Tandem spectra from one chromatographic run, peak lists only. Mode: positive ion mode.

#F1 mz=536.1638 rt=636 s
m/e | INTENSITY (%)
239.0954 | 10.9
281.0505 | 19.2
281.2929 | 7.6
282.0508 | 11.1
282.2790 | 13.1
299.0612 | 100.0
300.0653 | 20.2
301.0589 | 18.9
326.9715 | 11.5
341.0109 | 7.6
344.9767 | 37.2
346.9724 | 8.4
359.0236 | 13.9
415.0389 | 13.6

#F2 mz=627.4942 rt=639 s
m/e | INTENSITY (%)
219.2036 | 9.5
232.2128 | 9.4
286.0108 | 9.6
306.2871 | 14.0
314.2807 | 13.7
347.2675 | 19.1
383.1367 | 11.5
495.2652 | 27.2
496.2756 | 22.3
510.2530 | 11.7
551.3212 | 9.9
552.3342 | 13.2
625.4485 | 9.9
627.4951 | 100.0

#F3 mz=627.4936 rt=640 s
m/e | INTENSITY (%)
220.0143 | 9.6
240.0932 | 15.1
293.1310 | 12.4
342.9921 | 11.1
398.1480 | 10.3
436.2615 | 13.0
462.3419 | 13.9
495.2524 | 16.7
496.2603 | 11.6
551.3283 | 21.4
576.6508 | 11.6
613.5646 | 10.6
625.4855 | 15.9
627.4937 | 100.0

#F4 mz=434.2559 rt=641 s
m/e | INTENSITY (%)
170.0060 | 9.8
227.9901 | 5.3
375.1800 | 7.0
391.2345 | 10.3
432.4023 | 7.9
434.2545 | 100.0

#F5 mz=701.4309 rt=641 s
m/e | INTENSITY (%)
178.0979 | 4.5
188.1531 | 5.7
233.0838 | 4.6
282.2820 | 4.6
299.0621 | 8.1
342.0137 | 5.0
355.0667 | 7.2
377.1469 | 4.8
561.4854 | 15.0
562.4940 | 7.6
569.3314 | 7.9
625.3859 | 6.4
650.9772 | 5.2
701.4288 | 100.0

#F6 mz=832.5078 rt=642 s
m/e | INTENSITY (%)
236.0285 | 9.0
291.2223 | 5.1
299.1318 | 4.8
301.2166 | 5.8
477.3503 | 4.8
490.2462 | 4.8
530.2750 | 6.5
575.4969 | 4.8
576.2728 | 7.9
576.5001 | 5.2
600.5036 | 5.1
621.4825 | 4.4
664.3673 | 5.2
832.5092 | 100.0

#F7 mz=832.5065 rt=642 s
m/e | INTENSITY (%)
236.0292 | 6.4
297.2794 | 3.1
309.2753 | 4.2
343.1538 | 3.2
575.5021 | 5.2
576.2585 | 11.2
576.3245 | 3.0
577.3085 | 3.7
597.4772 | 3.9
599.5002 | 7.0
719.4866 | 3.8
758.5359 | 3.1
785.4745 | 4.4
832.5099 | 100.0

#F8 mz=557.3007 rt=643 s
m/e | INTENSITY (%)
191.1179 | 9.5
225.0465 | 17.9
227.1728 | 13.1
238.1567 | 11.6
264.1688 | 10.7
265.1859 | 20.6
339.1143 | 9.3
362.2850 | 11.7
389.2979 | 9.5
390.3135 | 73.3
392.3135 | 10.2
422.2986 | 18.3
555.4655 | 9.5
557.2991 | 100.0

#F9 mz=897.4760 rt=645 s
m/e | INTENSITY (%)
415.1766 | 7.4
416.1723 | 8.5
417.2559 | 7.4
424.2198 | 7.3
563.2302 | 90.1
564.2262 | 21.2
619.2859 | 100.0
620.3021 | 35.1
675.3444 | 37.3
675.3887 | 16.1
676.3529 | 21.2
676.4335 | 9.0
677.3555 | 9.4
731.4097 | 27.5

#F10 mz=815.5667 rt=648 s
m/e | INTENSITY (%)
215.0451 | 9.1
236.0272 | 65.1
237.0435 | 12.6
238.0351 | 16.0
263.2423 | 14.1
550.3053 | 8.8
576.5001 | 18.8
577.5146 | 12.6
598.4869 | 12.6
601.5172 | 100.0
602.5186 | 57.8
603.5347 | 8.6
811.5499 | 10.5
812.5291 | 12.8

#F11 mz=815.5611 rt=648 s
m/e | INTENSITY (%)
177.1623 | 4.8
236.0286 | 36.8
237.0322 | 11.5
247.2421 | 5.3
263.2362 | 12.3
265.2484 | 6.8
381.3240 | 5.0
598.4928 | 17.0
599.4930 | 9.6
600.4894 | 4.3
601.5165 | 100.0
602.5271 | 32.8
603.5246 | 6.1
640.3914 | 5.2

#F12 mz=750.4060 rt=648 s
m/e | INTENSITY (%)
239.1033 | 4.2
354.2266 | 4.0
391.1592 | 6.3
691.4861 | 4.8
692.4648 | 3.2
695.4429 | 3.8
709.3828 | 100.0
710.3849 | 68.1
710.5569 | 3.4
711.3791 | 50.3
712.3875 | 19.4
733.5236 | 5.7
747.5615 | 3.3
747.9964 | 5.5

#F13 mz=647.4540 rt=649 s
m/e | INTENSITY (%)
190.1640 | 3.9
205.1945 | 3.8
291.1120 | 4.6
347.1776 | 9.2
348.1992 | 4.0
351.2959 | 3.9
354.1946 | 3.1
362.2270 | 2.9
385.2306 | 3.1
423.2069 | 3.3
441.2957 | 10.1
442.2953 | 6.1
603.4047 | 3.1
647.4630 | 100.0

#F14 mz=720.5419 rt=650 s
m/e | INTENSITY (%)
436.2701 | 9.2
496.2877 | 15.8
497.2987 | 14.2
564.4189 | 10.6
577.5181 | 19.1
578.5132 | 11.7
579.3593 | 10.6
579.5358 | 12.9
583.4618 | 9.9
608.4150 | 55.7
609.4202 | 18.2
621.4893 | 11.1
705.4957 | 29.1
720.5364 | 100.0

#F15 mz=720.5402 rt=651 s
m/e | INTENSITY (%)
331.1121 | 11.6
453.2205 | 12.7
461.2065 | 10.0
496.2885 | 17.2
533.0131 | 8.7
548.4003 | 17.9
577.5128 | 20.3
583.4634 | 9.2
603.5490 | 8.5
608.4152 | 68.3
609.4117 | 20.1
610.4208 | 8.4
705.4867 | 10.8
720.5403 | 100.0

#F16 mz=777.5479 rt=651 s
m/e | INTENSITY (%)
184.0734 | 100.0
237.0701 | 5.6
258.2310 | 5.4
267.0930 | 7.6
281.0543 | 7.0
287.0249 | 6.6
299.0609 | 11.7
342.1608 | 11.4
355.0687 | 12.3
356.0724 | 17.4
597.4904 | 10.6
721.4714 | 17.0
775.5417 | 18.0
777.5474 | 25.8

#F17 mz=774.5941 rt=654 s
m/e | INTENSITY (%)
219.1698 | 37.5
313.2623 | 10.0
325.3046 | 14.7
355.0665 | 18.3
358.0482 | 15.2
473.0719 | 15.5
511.3570 | 95.3
512.3569 | 33.2
513.3616 | 21.6
555.4135 | 14.4
561.4834 | 11.3
575.4909 | 17.5
771.4896 | 12.3
774.5931 | 100.0

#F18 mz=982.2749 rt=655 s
m/e | INTENSITY (%)
210.0126 | 15.2
221.0866 | 31.3
226.0362 | 13.6
239.0950 | 44.1
281.0492 | 13.0
296.1122 | 15.5
299.0595 | 100.0
355.0661 | 67.7
356.0618 | 13.6
357.0724 | 20.7
360.0253 | 19.6
429.0920 | 23.2
433.1368 | 12.9
505.0949 | 17.7

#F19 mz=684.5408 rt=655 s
m/e | INTENSITY (%)
193.0489 | 15.7
195.0667 | 16.8
207.1343 | 18.1
211.0672 | 17.7
219.2141 | 12.8
221.0437 | 41.5
239.0545 | 100.0
239.0909 | 13.0
240.0627 | 14.7
241.0749 | 11.4
257.0688 | 20.8
277.1036 | 13.6
496.2656 | 12.7
589.8967 | 13.2

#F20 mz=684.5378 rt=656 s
m/e | INTENSITY (%)
195.0696 | 8.4
213.0763 | 8.1
221.0434 | 23.1
223.0582 | 11.3
239.0558 | 100.0
240.0578 | 7.7
241.0675 | 19.4
257.0656 | 8.4
295.1152 | 11.1
313.1310 | 8.4
383.1317 | 11.6
404.3121 | 9.4
552.3301 | 13.6
627.4909 | 12.1

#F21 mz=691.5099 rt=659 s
m/e | INTENSITY (%)
189.1299 | 3.3
241.0729 | 3.0
317.1689 | 2.6
466.2451 | 3.0
575.5057 | 12.4
576.4982 | 2.5
577.3647 | 4.2
577.5079 | 3.0
579.3906 | 13.6
580.3894 | 9.6
659.5911 | 2.5
688.0977 | 2.5
689.4948 | 32.5
691.5086 | 100.0

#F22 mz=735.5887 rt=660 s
m/e | INTENSITY (%)
187.1459 | 19.8
279.1315 | 30.9
295.1694 | 29.3
363.2664 | 20.8
391.2548 | 72.5
392.2643 | 35.8
409.2668 | 28.2
493.4008 | 20.1
497.2762 | 43.5
498.2796 | 28.4
521.3899 | 100.0
523.3930 | 15.0
733.4507 | 30.3
735.5894 | 16.1

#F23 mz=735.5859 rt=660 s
m/e | INTENSITY (%)
279.1310 | 15.2
297.1352 | 13.1
381.2751 | 12.0
391.2576 | 100.0
392.2638 | 12.5
409.2689 | 43.6
497.2790 | 63.4
521.3936 | 54.2
522.3983 | 21.2
539.3926 | 12.1
575.5189 | 12.4
651.5234 | 12.3
733.4564 | 12.9
735.5786 | 14.7

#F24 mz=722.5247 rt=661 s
m/e | INTENSITY (%)
191.1404 | 44.4
192.1486 | 19.4
215.0463 | 30.4
399.2849 | 19.5
453.2177 | 51.9
578.5181 | 18.4
579.3555 | 85.7
580.3594 | 36.5
583.3723 | 27.8
583.4668 | 18.2
621.4873 | 19.4
705.4944 | 100.0
706.4973 | 72.6
720.5884 | 23.7

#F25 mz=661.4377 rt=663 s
m/e | INTENSITY (%)
308.2955 | 10.0
441.2334 | 10.2
493.2515 | 48.4
515.3165 | 10.0
530.3889 | 10.5
549.3138 | 53.3
550.3154 | 21.7
551.3154 | 14.0
605.3740 | 100.0
606.3745 | 26.8
607.3867 | 17.6
627.5230 | 9.4
658.4047 | 14.1
659.5806 | 11.2

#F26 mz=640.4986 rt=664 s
m/e | INTENSITY (%)
302.2085 | 10.8
314.2434 | 8.7
323.2004 | 7.7
327.2274 | 11.8
347.1812 | 6.0
371.3364 | 8.5
456.1391 | 6.5
487.3276 | 8.8
521.3903 | 9.4
555.3339 | 9.9
578.4726 | 8.2
601.4689 | 7.4
603.3927 | 8.3
640.4977 | 100.0

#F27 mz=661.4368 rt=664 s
m/e | INTENSITY (%)
295.2220 | 10.4
438.1875 | 19.8
460.4032 | 11.3
493.2490 | 30.0
494.2633 | 17.4
495.2641 | 10.4
502.3893 | 11.2
549.3082 | 59.0
550.3184 | 38.4
551.3192 | 12.1
605.3771 | 100.0
606.3820 | 56.0
659.5271 | 10.7
661.4440 | 29.3

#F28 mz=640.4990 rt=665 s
m/e | INTENSITY (%)
251.1894 | 11.5
278.2469 | 8.8
295.2109 | 7.4
323.2022 | 13.0
340.2722 | 9.6
345.2940 | 8.8
360.0221 | 7.4
362.3442 | 7.3
363.3096 | 8.2
457.4317 | 8.1
501.3774 | 8.4
539.4293 | 7.4
568.9319 | 9.5
640.4961 | 100.0

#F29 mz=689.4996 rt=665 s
m/e | INTENSITY (%)
187.1448 | 7.9
241.0741 | 17.9
242.0765 | 9.2
282.2860 | 8.3
285.1786 | 8.2
377.3235 | 7.7
575.5016 | 16.0
577.3716 | 35.2
578.3760 | 10.6
579.3846 | 9.7
686.4422 | 13.8
686.6483 | 9.4
687.5190 | 16.8
689.5009 | 100.0

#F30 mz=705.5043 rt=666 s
m/e | INTENSITY (%)
227.1766 | 18.9
229.0572 | 17.6
305.1647 | 16.6
357.0699 | 18.3
373.0907 | 16.6
579.3608 | 61.1
580.3751 | 35.0
639.4982 | 87.2
640.5047 | 28.5
661.4311 | 18.8
691.4811 | 23.7
702.5903 | 20.0
703.5128 | 17.2
705.5022 | 100.0

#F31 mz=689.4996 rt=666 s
m/e | INTENSITY (%)
244.0777 | 11.5
277.2100 | 12.3
283.1686 | 16.2
297.2753 | 15.6
315.2465 | 12.9
328.1805 | 14.2
448.2920 | 12.0
465.3203 | 13.7
563.3309 | 20.7
577.3779 | 15.5
619.3859 | 19.0
686.4543 | 30.2
687.5747 | 11.3
689.4938 | 100.0

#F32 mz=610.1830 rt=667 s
m/e | INTENSITY (%)
225.0484 | 20.7
239.0987 | 54.9
266.9996 | 28.0
281.0487 | 28.2
285.0072 | 71.0
299.0631 | 55.5
304.0181 | 15.6
355.0708 | 100.0
356.0787 | 18.9
357.0671 | 17.2
359.0286 | 16.8
373.0801 | 16.3
415.0369 | 22.1
419.9896 | 19.7

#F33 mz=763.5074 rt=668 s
m/e | INTENSITY (%)
184.0723 | 100.0
227.0377 | 35.5
299.0670 | 77.1
300.0604 | 45.3
301.0583 | 58.0
359.0277 | 53.7
361.0306 | 47.3
415.0338 | 32.8
417.0379 | 52.0
599.4969 | 56.7
621.4847 | 47.7
622.4932 | 31.3
639.4983 | 48.4
705.5164 | 29.6

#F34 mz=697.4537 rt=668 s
m/e | INTENSITY (%)
181.0565 | 7.6
236.0539 | 5.6
249.1654 | 5.0
253.0790 | 5.2
254.1964 | 6.8
357.0583 | 6.5
359.2507 | 8.9
363.1710 | 6.4
406.2996 | 6.1
558.7662 | 5.7
575.5012 | 10.2
599.5012 | 12.5
639.4951 | 100.0
640.5019 | 30.9

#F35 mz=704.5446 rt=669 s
m/e | INTENSITY (%)
191.1352 | 14.1
245.1217 | 12.5
276.1555 | 13.9
286.1450 | 22.3
322.1669 | 12.8
323.1670 | 18.8
350.1598 | 21.2
434.2869 | 34.4
453.2299 | 13.4
462.2892 | 19.1
561.4837 | 17.5
579.3674 | 28.1
580.3699 | 25.6
639.4991 | 100.0

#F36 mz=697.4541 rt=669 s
m/e | INTENSITY (%)
181.0443 | 6.9
279.1958 | 5.8
301.2899 | 5.6
304.2335 | 10.5
337.2705 | 11.7
360.0473 | 6.4
374.1819 | 6.7
563.5350 | 7.6
575.5038 | 6.7
639.4966 | 100.0
640.4933 | 47.5
642.5522 | 6.5
694.6520 | 6.1
695.5554 | 6.1

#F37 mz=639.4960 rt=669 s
m/e | INTENSITY (%)
207.2079 | 11.6
297.1203 | 11.3
301.2342 | 9.3
303.2245 | 19.2
337.2712 | 24.3
340.2754 | 11.9
359.2631 | 15.6
561.3744 | 10.3
636.3376 | 7.4
636.6420 | 16.6
637.3531 | 9.9
637.4923 | 7.2
637.5461 | 9.3
639.4892 | 100.0

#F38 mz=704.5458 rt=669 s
m/e | INTENSITY (%)
190.1128 | 24.7
286.1485 | 45.6
304.1542 | 38.8
322.1687 | 100.0
327.0795 | 27.1
355.0674 | 26.9
434.2936 | 47.3
453.2220 | 29.8
462.2831 | 33.2
561.4876 | 31.8
579.3617 | 45.3
639.4887 | 86.9
640.5053 | 29.1
704.5490 | 32.9

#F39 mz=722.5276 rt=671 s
m/e | INTENSITY (%)
377.1640 | 7.0
453.2209 | 34.3
454.2172 | 6.9
579.3588 | 81.2
580.3657 | 32.5
583.4733 | 18.4
607.4919 | 6.6
625.6035 | 7.4
681.4491 | 7.7
705.4994 | 100.0
706.5049 | 47.6
707.5189 | 16.3
719.5617 | 7.0
722.5298 | 8.1

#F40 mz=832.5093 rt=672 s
m/e | INTENSITY (%)
236.0322 | 17.1
263.2344 | 10.5
349.3007 | 12.3
439.2219 | 9.4
473.9431 | 9.6
481.3144 | 8.7
534.3529 | 7.3
552.2572 | 10.9
574.8814 | 8.4
576.2748 | 15.4
599.4972 | 12.2
705.4984 | 15.2
829.6258 | 15.7
832.5067 | 100.0

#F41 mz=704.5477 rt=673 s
m/e | INTENSITY (%)
286.1432 | 55.9
304.1564 | 84.7
322.1693 | 68.5
327.0795 | 22.2
350.1621 | 64.3
434.2864 | 49.8
435.2961 | 26.6
453.2153 | 27.4
462.2851 | 72.6
561.4900 | 32.5
579.3594 | 100.0
580.3653 | 25.5
592.4196 | 22.9
702.5417 | 20.6

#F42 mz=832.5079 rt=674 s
m/e | INTENSITY (%)
236.0257 | 28.3
237.0648 | 15.7
240.0070 | 19.3
263.2285 | 13.5
269.0753 | 19.6
285.0149 | 14.6
415.2190 | 19.1
439.2213 | 14.3
453.3714 | 15.2
555.2753 | 13.6
576.2637 | 15.7
577.4320 | 18.1
770.5356 | 16.0
832.5108 | 100.0

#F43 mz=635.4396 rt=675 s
m/e | INTENSITY (%)
191.1044 | 8.4
207.1372 | 8.5
243.1340 | 13.7
308.2960 | 11.2
337.2737 | 8.9
369.3199 | 11.7
398.2091 | 10.4
450.4102 | 10.2
595.4399 | 9.5
620.4210 | 11.8
621.4119 | 9.5
632.5544 | 12.9
633.5126 | 9.7
635.4396 | 100.0

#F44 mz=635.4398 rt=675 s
m/e | INTENSITY (%)
241.9865 | 5.9
243.1303 | 8.2
257.2487 | 5.7
287.1136 | 6.4
351.1330 | 6.5
458.2859 | 8.6
499.2266 | 7.7
524.4200 | 7.4
530.9775 | 5.5
579.3882 | 10.0
621.4203 | 17.7
632.5157 | 5.5
633.5679 | 7.5
635.4348 | 100.0

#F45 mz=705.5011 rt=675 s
m/e | INTENSITY (%)
286.1426 | 14.9
305.1700 | 14.6
327.0782 | 58.8
350.1634 | 18.0
351.1593 | 18.2
431.2280 | 15.7
434.2888 | 22.5
453.2243 | 84.4
462.2828 | 18.7
579.3508 | 100.0
580.3577 | 25.8
592.4094 | 17.6
667.5933 | 16.2
705.5071 | 63.3

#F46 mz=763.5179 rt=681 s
m/e | INTENSITY (%)
184.0759 | 38.8
496.2720 | 12.6
608.2587 | 26.5
622.4785 | 18.0
648.2865 | 23.8
664.3186 | 100.0
665.3253 | 41.3
706.5089 | 12.8
719.3669 | 17.0
719.4473 | 11.9
721.4086 | 12.7
760.5536 | 35.0
761.0541 | 34.7
761.5636 | 14.0

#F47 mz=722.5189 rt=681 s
m/e | INTENSITY (%)
439.2017 | 4.6
495.2660 | 57.3
496.2657 | 24.4
551.3272 | 100.0
552.3285 | 38.5
553.3346 | 3.4
607.3901 | 73.8
608.3917 | 38.9
609.3930 | 11.6
663.4520 | 16.1
664.4612 | 4.5
685.4362 | 79.6
686.4381 | 3.2
705.5005 | 6.9

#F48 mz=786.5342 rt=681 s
m/e | INTENSITY (%)
184.0744 | 100.0
185.0791 | 7.3
217.1974 | 6.4
495.2668 | 19.3
496.2712 | 13.8
497.2607 | 7.8
551.3296 | 88.1
552.3345 | 18.8
553.3386 | 8.0
575.5052 | 15.8
607.3966 | 58.4
608.3926 | 28.0
609.3848 | 6.4
663.4536 | 23.0

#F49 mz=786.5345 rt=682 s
m/e | INTENSITY (%)
184.0754 | 100.0
185.0780 | 10.0
495.2662 | 30.0
497.2719 | 5.6
551.3294 | 25.2
552.3337 | 23.9
553.3375 | 7.6
575.4985 | 23.9
576.5021 | 9.6
607.3904 | 58.8
608.3925 | 18.9
663.4493 | 22.3
664.4581 | 13.8
784.1132 | 6.3

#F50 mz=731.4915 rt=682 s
m/e | INTENSITY (%)
495.2603 | 13.6
551.3225 | 35.8
607.3927 | 33.3
647.4147 | 27.4
648.4207 | 14.3
663.5576 | 13.7
686.4331 | 72.1
687.4388 | 100.0
688.4399 | 47.0
720.3882 | 25.5
721.3760 | 13.0
727.4804 | 17.5
728.4815 | 52.8
729.4952 | 21.3

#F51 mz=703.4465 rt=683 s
m/e | INTENSITY (%)
177.9822 | 6.5
223.0603 | 5.5
251.0622 | 5.6
271.2310 | 5.2
307.2932 | 6.0
359.0265 | 5.7
453.2152 | 14.1
579.3538 | 18.8
580.3941 | 6.4
685.4359 | 100.0
686.4348 | 46.1
686.4977 | 6.2
687.4498 | 15.2
701.3970 | 6.8

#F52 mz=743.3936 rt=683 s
m/e | INTENSITY (%)
339.3143 | 4.7
389.2401 | 4.3
495.2628 | 8.3
552.3445 | 7.4
599.5029 | 8.3
602.5374 | 4.9
603.5165 | 4.4
607.3937 | 10.8
647.4436 | 4.4
685.4347 | 100.0
686.4362 | 52.7
687.4423 | 15.3
741.4732 | 4.6
741.5251 | 4.4

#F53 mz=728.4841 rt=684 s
m/e | INTENSITY (%)
486.4480 | 1.4
495.2692 | 2.3
552.3476 | 1.5
561.4922 | 1.5
580.3758 | 1.7
585.5016 | 1.7
608.4001 | 2.1
668.5869 | 1.6
685.4356 | 100.0
686.4399 | 52.5
687.4401 | 16.3
688.4463 | 1.5
703.4485 | 2.8
728.4847 | 34.1

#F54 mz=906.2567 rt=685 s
m/e | INTENSITY (%)
226.0434 | 32.8
239.0928 | 98.0
281.0496 | 24.8
295.1037 | 27.8
299.0623 | 34.8
341.0167 | 26.5
355.0696 | 100.0
356.0668 | 43.4
357.0684 | 56.8
359.0291 | 59.3
360.0309 | 29.0
429.0879 | 64.7
430.0887 | 46.2
431.0898 | 33.4

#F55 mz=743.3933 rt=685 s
m/e | INTENSITY (%)
303.2320 | 8.2
327.2238 | 8.0
383.2343 | 8.9
461.1910 | 9.2
554.4011 | 9.4
577.5187 | 8.4
599.4973 | 14.4
600.5382 | 9.4
603.5278 | 12.6
607.3934 | 8.0
685.3528 | 10.1
685.4377 | 100.0
686.4374 | 27.1
741.5056 | 37.7

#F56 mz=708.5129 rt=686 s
m/e | INTENSITY (%)
327.0728 | 16.9
453.2211 | 34.6
495.2643 | 39.7
496.2690 | 16.5
551.3289 | 56.7
552.3257 | 24.3
579.3588 | 31.2
580.3703 | 19.3
607.3889 | 100.0
608.3900 | 20.8
645.5338 | 12.5
663.4522 | 31.7
706.2816 | 14.8
706.5008 | 30.4

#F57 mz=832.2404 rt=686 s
m/e | INTENSITY (%)
225.0453 | 19.4
239.0937 | 25.4
299.0624 | 81.7
344.9725 | 15.7
355.0692 | 100.0
356.0695 | 17.4
357.0740 | 24.4
359.0314 | 24.7
360.0251 | 21.4
374.0793 | 15.1
415.0340 | 14.1
417.0380 | 18.3
429.0909 | 16.1
490.0499 | 14.0

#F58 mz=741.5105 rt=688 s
m/e | INTENSITY (%)
184.0732 | 7.7
236.0664 | 10.2
325.3182 | 9.6
368.3572 | 7.9
394.2723 | 8.7
411.2940 | 7.1
463.2716 | 8.4
468.2695 | 7.0
599.5030 | 48.0
600.4987 | 22.3
664.4649 | 6.9
685.4545 | 12.0
725.4799 | 7.2
741.5059 | 100.0

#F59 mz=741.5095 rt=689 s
m/e | INTENSITY (%)
191.1118 | 10.1
245.2264 | 11.1
263.2333 | 23.8
306.2915 | 19.0
461.2017 | 14.9
463.2804 | 14.0
572.4210 | 11.1
599.5076 | 24.0
600.5152 | 34.0
600.5875 | 10.2
663.0614 | 13.6
726.4406 | 11.1
739.4850 | 22.1
741.5057 | 100.0

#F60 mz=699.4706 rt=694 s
m/e | INTENSITY (%)
199.1561 | 14.6
355.0671 | 16.7
359.0445 | 14.4
408.3052 | 20.9
413.2860 | 17.6
513.2961 | 13.8
605.5562 | 14.9
629.5115 | 17.1
630.5357 | 16.2
641.5062 | 100.0
642.5159 | 59.4
643.5071 | 16.8
655.3160 | 18.8
694.8962 | 13.8

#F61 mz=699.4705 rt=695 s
m/e | INTENSITY (%)
278.2202 | 9.6
299.0634 | 6.5
359.2122 | 7.4
371.0959 | 9.3
400.2700 | 8.2
561.4879 | 8.3
599.4852 | 8.7
641.5146 | 100.0
642.5184 | 36.5
643.5223 | 14.0
685.4169 | 9.8
696.8746 | 6.4
697.4850 | 8.8
699.4698 | 9.1

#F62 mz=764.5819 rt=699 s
m/e | INTENSITY (%)
186.0735 | 13.6
203.1768 | 18.9
339.1604 | 28.2
376.2026 | 13.3
483.2787 | 18.1
494.3499 | 16.4
606.4792 | 28.7
625.5196 | 21.4
705.4938 | 27.6
707.6252 | 13.5
708.6359 | 13.8
734.0066 | 20.9
761.5767 | 18.9
762.5941 | 100.0

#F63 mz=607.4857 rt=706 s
m/e | INTENSITY (%)
215.0458 | 100.0
271.1061 | 24.1
272.1356 | 10.4
285.0122 | 13.7
289.1222 | 17.1
355.0733 | 13.5
573.6121 | 12.7
585.2031 | 10.6
588.3839 | 11.4
605.4344 | 8.7
605.6362 | 5.4

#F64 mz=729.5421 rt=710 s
m/e | INTENSITY (%)
234.1635 | 23.3
243.0714 | 21.2
245.1623 | 12.3
263.0935 | 11.8
281.0974 | 16.4
449.2980 | 13.8
470.0528 | 10.2
649.4274 | 13.0
686.4490 | 12.2
701.5585 | 17.1
726.6432 | 11.3
727.4852 | 35.1
727.5599 | 12.3
729.5529 | 100.0

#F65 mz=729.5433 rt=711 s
m/e | INTENSITY (%)
223.1489 | 7.5
367.1833 | 10.6
478.3329 | 10.9
486.9897 | 12.5
537.5035 | 7.8
590.3831 | 6.0
685.4271 | 10.3
686.4455 | 9.4
711.5430 | 21.2
726.6561 | 7.6
727.2740 | 6.4
727.4925 | 16.3
727.9704 | 14.3
729.5507 | 100.0

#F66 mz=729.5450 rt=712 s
m/e | INTENSITY (%)
231.1322 | 7.0
286.1965 | 8.5
410.3177 | 5.5
461.3075 | 6.4
505.3205 | 5.1
563.5272 | 8.5
685.4362 | 8.6
686.4471 | 12.9
711.5389 | 8.9
725.6426 | 5.1
726.5634 | 6.6
727.4799 | 18.5
727.5312 | 5.3
729.5444 | 100.0

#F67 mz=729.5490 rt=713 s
m/e | INTENSITY (%)
219.1739 | 8.1
278.1144 | 9.1
367.1435 | 15.3
371.2343 | 12.6
427.3275 | 16.7
443.3430 | 14.0
590.5148 | 10.8
694.5558 | 11.0
711.5566 | 10.7
727.4167 | 9.7
727.4816 | 24.1
727.5497 | 13.2
727.9711 | 16.3
729.5439 | 100.0

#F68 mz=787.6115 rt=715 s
m/e | INTENSITY (%)
184.0733 | 100.0
233.1709 | 10.3
373.2158 | 9.6
575.5002 | 16.1
575.5367 | 8.7
576.5094 | 17.6
577.4949 | 10.3
599.5018 | 8.4
608.4647 | 11.8
717.5812 | 8.9
784.4120 | 8.3
785.1609 | 8.4
785.4891 | 17.4
787.6163 | 52.1

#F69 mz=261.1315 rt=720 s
m/e | INTENSITY (%)
178.1270 | 5.9
217.1319 | 9.2
220.1677 | 14.1
261.1311 | 100.0

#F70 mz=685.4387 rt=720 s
m/e | INTENSITY (%)
233.1160 | 16.6
239.0946 | 11.9
282.2874 | 21.2
355.0630 | 9.5
357.0612 | 11.0
358.0450 | 9.7
429.0924 | 14.7
447.2882 | 13.0
486.9484 | 9.3
497.2807 | 10.8
584.5789 | 19.2
630.5154 | 14.7
683.5054 | 13.6
685.4428 | 100.0

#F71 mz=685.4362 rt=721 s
m/e | INTENSITY (%)
239.0907 | 9.1
246.9990 | 6.1
271.1098 | 14.1
299.2115 | 9.3
317.1352 | 6.3
355.0718 | 6.0
359.0302 | 7.9
384.1328 | 7.0
495.2556 | 10.9
632.6082 | 6.5
669.6337 | 7.8
683.3561 | 6.6
683.5294 | 6.5
685.4392 | 100.0

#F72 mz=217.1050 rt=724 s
m/e | INTENSITY (%)
175.1105 | 14.0
185.0749 | 12.9
185.1056 | 12.3
187.0825 | 7.6
217.1045 | 100.0

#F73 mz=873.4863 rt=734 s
m/e | INTENSITY (%)
194.9957 | 17.5
263.2412 | 21.2
314.2830 | 17.0
404.2572 | 19.7
409.6530 | 18.9
431.1871 | 19.5
513.3026 | 19.7
583.2050 | 16.8
599.4984 | 17.0
611.2507 | 18.1
755.3804 | 21.6
774.3788 | 18.7
817.7681 | 19.1
873.4828 | 100.0

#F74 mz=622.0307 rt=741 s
m/e | INTENSITY (%)
287.0112 | 13.6
288.9881 | 13.5
393.9884 | 10.8
398.7630 | 12.5
464.1921 | 13.9
475.2384 | 11.0
498.7203 | 10.5
504.6606 | 12.8
518.2052 | 12.8
519.3082 | 12.8
540.0099 | 37.0
543.9177 | 15.7
589.5882 | 15.2
622.0284 | 100.0

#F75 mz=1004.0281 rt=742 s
m/e | INTENSITY (%)
174.0001 | 11.3
230.8884 | 9.8
290.9480 | 8.7
294.9530 | 7.1
325.9022 | 7.2
358.8947 | 6.2
426.8297 | 7.2
497.8373 | 8.8
670.1748 | 9.0
810.2949 | 7.2
872.1153 | 5.7
922.7149 | 5.9
943.9811 | 100.0
995.3561 | 11.4

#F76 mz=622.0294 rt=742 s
m/e | INTENSITY (%)
202.9012 | 14.6
212.9650 | 9.5
265.8784 | 10.2
338.7443 | 12.9
355.1910 | 13.1
374.9687 | 11.0
416.8264 | 9.8
459.7829 | 11.9
508.2026 | 11.3
531.2553 | 13.8
540.0124 | 15.5
584.1931 | 11.6
602.6609 | 10.8
622.0290 | 100.0

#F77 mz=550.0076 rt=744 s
m/e | INTENSITY (%)
290.9216 | 66.5
304.0465 | 54.1
347.3726 | 49.7
361.9604 | 52.8
395.2515 | 51.6
395.3067 | 64.6
405.2833 | 78.9
423.2793 | 55.3
426.7289 | 100.0
446.8294 | 55.3
450.1688 | 57.8
462.0528 | 54.1
480.8307 | 57.8
519.0182 | 72.7

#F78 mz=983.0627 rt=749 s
m/e | INTENSITY (%)
338.9600 | 20.2
346.2103 | 15.0
675.3133 | 14.4
688.7559 | 22.4
737.3040 | 9.2
746.6193 | 12.6
766.8770 | 14.0
781.6896 | 9.2
785.6229 | 24.4
810.8388 | 15.8
814.7012 | 11.6
922.0065 | 100.0
923.0366 | 10.8
944.9685 | 11.4

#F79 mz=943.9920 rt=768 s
m/e | INTENSITY (%)
248.0881 | 6.5
558.9460 | 5.8
592.2319 | 8.4
637.1804 | 6.2
655.8690 | 11.9
664.2653 | 7.6
721.0657 | 11.2
752.7326 | 11.2
753.8146 | 6.2
758.5616 | 7.1
758.8350 | 6.1
765.1669 | 6.3
823.5870 | 6.2
943.9891 | 100.0

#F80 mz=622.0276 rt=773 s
m/e | INTENSITY (%)
244.9621 | 9.1
290.1321 | 6.9
331.9804 | 10.0
352.9569 | 7.4
389.0227 | 8.5
396.8904 | 11.0
423.8322 | 8.3
433.3071 | 9.6
454.4336 | 10.0
477.9965 | 9.3
540.0068 | 11.7
558.0184 | 10.0
609.4215 | 6.9
622.0293 | 100.0

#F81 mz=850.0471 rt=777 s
m/e | INTENSITY (%)
283.3307 | 10.1
479.2064 | 8.5
485.0084 | 10.6
526.6124 | 9.2
527.3694 | 7.6
562.7684 | 9.5
574.8224 | 8.0
658.7926 | 9.1
671.8824 | 8.9
693.8320 | 10.6
716.7323 | 9.4
749.7035 | 10.6
808.0005 | 100.0
808.9979 | 22.3

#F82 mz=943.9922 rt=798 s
m/e | INTENSITY (%)
211.0477 | 13.0
325.2405 | 9.8
457.0267 | 10.1
496.9889 | 10.7
506.8840 | 11.8
550.6068 | 8.9
658.7661 | 12.7
694.8887 | 7.8
701.8879 | 7.9
706.6293 | 8.3
771.7901 | 14.2
780.2100 | 9.2
886.7419 | 10.1
943.9901 | 100.0

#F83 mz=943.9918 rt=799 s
m/e | INTENSITY (%)
466.8928 | 8.6
614.8609 | 8.1
676.7809 | 10.6
711.8166 | 8.1
755.7943 | 12.0
786.7174 | 4.6
818.6960 | 5.0
901.9666 | 4.2
943.9902 | 100.0

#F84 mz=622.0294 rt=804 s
m/e | INTENSITY (%)
328.8605 | 9.0
377.8831 | 12.0
393.4002 | 11.0
413.9810 | 9.3
426.0253 | 9.6
431.0073 | 14.6
477.1017 | 10.1
478.8732 | 10.4
481.0694 | 10.1
540.0043 | 42.2
546.8788 | 16.3
558.0128 | 17.3
559.0327 | 16.0
622.0277 | 100.0

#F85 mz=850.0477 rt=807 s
m/e | INTENSITY (%)
342.8289 | 13.2
497.7591 | 15.7
500.7875 | 12.9
538.8331 | 10.8
557.7184 | 11.6
618.8145 | 11.6
626.8061 | 15.5
642.7077 | 16.4
654.8501 | 16.8
668.8073 | 18.3
694.9575 | 15.1
697.3383 | 16.2
808.0007 | 100.0
809.0381 | 15.5

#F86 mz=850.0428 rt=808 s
m/e | INTENSITY (%)
475.7730 | 11.5
553.9446 | 9.8
601.8904 | 6.5
602.7944 | 10.5
613.9255 | 7.7
680.9271 | 10.1
695.1431 | 7.6
726.8196 | 12.3
773.6881 | 5.3
808.0037 | 100.0
808.9169 | 6.1
809.0127 | 8.9
809.1807 | 5.2
810.0039 | 11.4

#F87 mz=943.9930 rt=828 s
m/e | INTENSITY (%)
285.0701 | 8.4
470.7010 | 7.5
540.7781 | 7.5
617.9557 | 8.7
651.8123 | 8.0
660.6120 | 8.9
674.7452 | 10.7
689.6339 | 7.9
707.0182 | 7.6
718.8480 | 8.9
798.0738 | 12.4
850.8560 | 7.5
903.0337 | 10.1
943.9911 | 100.0

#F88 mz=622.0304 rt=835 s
m/e | INTENSITY (%)
251.1213 | 6.8
293.9135 | 6.5
350.9722 | 11.6
374.8617 | 7.3
404.9055 | 7.9
419.7540 | 5.6
436.0022 | 11.8
450.9512 | 8.9
484.8546 | 12.4
500.0851 | 6.3
540.0126 | 22.0
540.9976 | 9.3
558.0298 | 6.2
622.0310 | 100.0

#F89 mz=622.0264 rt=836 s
m/e | INTENSITY (%)
358.1762 | 14.2
366.8867 | 19.6
395.8575 | 11.2
396.8831 | 13.5
429.1517 | 10.8
433.9952 | 11.0
470.9394 | 11.3
473.9465 | 13.0
478.0027 | 13.2
514.9919 | 14.2
524.7056 | 11.5
540.0021 | 35.0
565.3328 | 15.6
622.0334 | 100.0

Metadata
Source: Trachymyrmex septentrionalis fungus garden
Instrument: maXis
Method: C18 reversed phase, ESI, maXis Q-TOF
Extract: dichloromethane/methanol
Material: fungus garden
Project: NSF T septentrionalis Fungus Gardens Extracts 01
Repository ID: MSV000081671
